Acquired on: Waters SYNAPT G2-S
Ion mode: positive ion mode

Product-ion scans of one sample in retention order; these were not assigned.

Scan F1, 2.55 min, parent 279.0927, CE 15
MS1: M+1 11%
75.935; 11 | 128.063; 13 | 129.072; 28 | 133.019; 12 | 152.065; 12 | 157.065; 10 | 171.036; 17 | 201.046; 100 | 202.048; 10 | 202.055; 8 | 204.044; 51 | 238.029; 14 | 275.195; 8 | 279.096; 62

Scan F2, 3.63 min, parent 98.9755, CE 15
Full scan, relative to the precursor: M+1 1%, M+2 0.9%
55.243; 100 | 73.053; 35 | 86.027; 26 | 89.603; 43

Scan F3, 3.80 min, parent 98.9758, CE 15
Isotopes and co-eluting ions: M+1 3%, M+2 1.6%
86.289; 100

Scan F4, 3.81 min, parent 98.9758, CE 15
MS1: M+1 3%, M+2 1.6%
59.342; 100

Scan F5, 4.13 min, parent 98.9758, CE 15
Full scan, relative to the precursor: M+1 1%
54.509; 100

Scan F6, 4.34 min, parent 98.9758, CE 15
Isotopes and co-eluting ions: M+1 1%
61.887; 27 | 87.120; 100 | 87.530; 43 | 89.371; 42 | 89.989; 43

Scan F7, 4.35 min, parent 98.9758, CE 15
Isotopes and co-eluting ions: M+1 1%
63.788; 100

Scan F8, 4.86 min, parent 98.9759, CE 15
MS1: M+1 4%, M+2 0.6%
58.366; 100 | 68.711; 30 | 70.777; 35

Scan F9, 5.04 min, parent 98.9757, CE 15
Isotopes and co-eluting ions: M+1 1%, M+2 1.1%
55.410; 33 | 66.141; 74 | 74.074; 100 | 78.464; 42 | 88.269; 38 | 98.974; 37

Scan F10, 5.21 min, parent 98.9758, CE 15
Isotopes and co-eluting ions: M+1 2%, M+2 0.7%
54.493; 26 | 60.677; 24 | 68.709; 22 | 75.571; 32 | 79.249; 21 | 89.689; 100

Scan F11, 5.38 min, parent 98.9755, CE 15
60.587; 16 | 64.895; 100 | 67.484; 46 | 85.175; 26 | 90.492; 39 | 91.640; 28

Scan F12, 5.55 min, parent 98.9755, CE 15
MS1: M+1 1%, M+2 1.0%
55.060; 24 | 59.315; 39 | 70.358; 100

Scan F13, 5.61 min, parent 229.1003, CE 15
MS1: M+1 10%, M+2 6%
62.982; 50 | 64.919; 92 | 85.998; 70 | 87.906; 40 | 103.952; 100 | 108.009; 47 | 108.951; 68 | 123.875; 56 | 137.164; 74 | 158.804; 48 | 188.977; 54 | 191.081; 40 | 196.230; 68 | 201.165; 60

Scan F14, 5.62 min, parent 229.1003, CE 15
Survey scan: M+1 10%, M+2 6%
134.911; 100 | 212.438; 95

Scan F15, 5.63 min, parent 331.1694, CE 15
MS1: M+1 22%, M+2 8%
80.890; 49 | 100.077; 78 | 101.075; 51 | 126.919; 46 | 161.840; 37 | 192.838; 36 | 266.314; 79 | 278.915; 39 | 286.826; 58 | 296.895; 42 | 299.756; 39 | 302.341; 100 | 314.758; 43 | 327.391; 54

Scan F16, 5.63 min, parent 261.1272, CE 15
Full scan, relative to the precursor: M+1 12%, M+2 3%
72.042; 40 | 92.008; 40 | 98.986; 60 | 132.082; 40 | 175.053; 65 | 218.053; 100 | 221.062; 35 | 248.848; 52 | 258.174; 73 | 261.124; 35

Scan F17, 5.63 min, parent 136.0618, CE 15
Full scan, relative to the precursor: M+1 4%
66.015; 72 | 98.977; 100 | 136.059; 42

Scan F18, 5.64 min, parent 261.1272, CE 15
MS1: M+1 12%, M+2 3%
67.055; 100 | 125.068; 64 | 146.062; 57 | 201.078; 46 | 202.080; 80 | 261.126; 34

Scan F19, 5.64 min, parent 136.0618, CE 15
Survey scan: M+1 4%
136.064; 100

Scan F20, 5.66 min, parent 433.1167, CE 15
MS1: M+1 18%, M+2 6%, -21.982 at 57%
89.883; 15 | 148.061; 13 | 149.130; 13 | 237.225; 29 | 241.096; 33 | 244.093; 15 | 268.273; 16 | 273.314; 14 | 275.030; 19 | 326.807; 12 | 335.143; 19 | 347.821; 20 | 353.420; 15 | 433.119; 100

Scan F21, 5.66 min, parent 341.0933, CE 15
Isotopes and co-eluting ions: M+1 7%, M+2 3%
103.888; 72 | 114.038; 100 | 121.846; 42 | 136.062; 54 | 159.845; 70 | 192.043; 68 | 254.725; 61 | 324.373; 29 | 326.833; 22

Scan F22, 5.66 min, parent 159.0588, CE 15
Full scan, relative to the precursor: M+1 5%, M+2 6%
98.975; 100

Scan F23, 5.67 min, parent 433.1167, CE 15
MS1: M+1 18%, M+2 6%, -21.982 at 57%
66.023; 27 | 137.055; 47 | 174.057; 32 | 198.085; 15 | 241.094; 34 | 241.100; 33 | 242.098; 28 | 298.173; 17 | 323.146; 15 | 329.715; 14 | 335.140; 14 | 360.078; 14 | 360.332; 23 | 433.117; 100

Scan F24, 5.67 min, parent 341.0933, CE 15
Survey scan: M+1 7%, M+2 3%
113.062; 82 | 264.065; 94 | 322.214; 100 | 341.091; 41

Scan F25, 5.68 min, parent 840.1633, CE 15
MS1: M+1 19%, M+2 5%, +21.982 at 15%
99.056; 8 | 136.062; 18 | 159.060; 8 | 229.103; 5 | 261.126; 12 | 262.128; 6 | 331.168; 93 | 332.172; 100 | 333.166; 57 | 334.174; 6 | 428.036; 27 | 429.036; 12 | 838.156; 10 | 840.164; 38

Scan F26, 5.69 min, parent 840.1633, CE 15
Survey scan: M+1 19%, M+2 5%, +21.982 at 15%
99.056; 5 | 136.062; 12 | 142.086; 4 | 159.059; 6 | 261.126; 4 | 262.131; 6 | 331.169; 76 | 332.171; 100 | 333.168; 43 | 334.167; 6 | 428.036; 20 | 429.039; 12 | 840.165; 37

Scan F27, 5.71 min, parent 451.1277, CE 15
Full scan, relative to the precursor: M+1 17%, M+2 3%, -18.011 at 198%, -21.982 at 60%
127.108; 23 | 211.210; 35 | 297.086; 27 | 305.926; 22 | 335.747; 34 | 353.144; 30 | 353.155; 49 | 371.157; 45 | 384.722; 31 | 386.948; 26 | 431.301; 30 | 441.034; 26 | 443.249; 26 | 451.128; 100

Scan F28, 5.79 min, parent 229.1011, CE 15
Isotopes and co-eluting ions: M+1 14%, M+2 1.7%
124.226; 92 | 152.013; 100 | 162.715; 88 | 188.770; 62 | 191.109; 100

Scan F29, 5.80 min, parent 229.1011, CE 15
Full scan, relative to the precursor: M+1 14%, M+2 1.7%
60.322; 100

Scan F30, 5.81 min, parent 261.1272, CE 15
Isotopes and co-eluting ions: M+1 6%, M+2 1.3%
96.053; 51 | 153.939; 45 | 174.104; 100 | 257.074; 66 | 261.126; 69
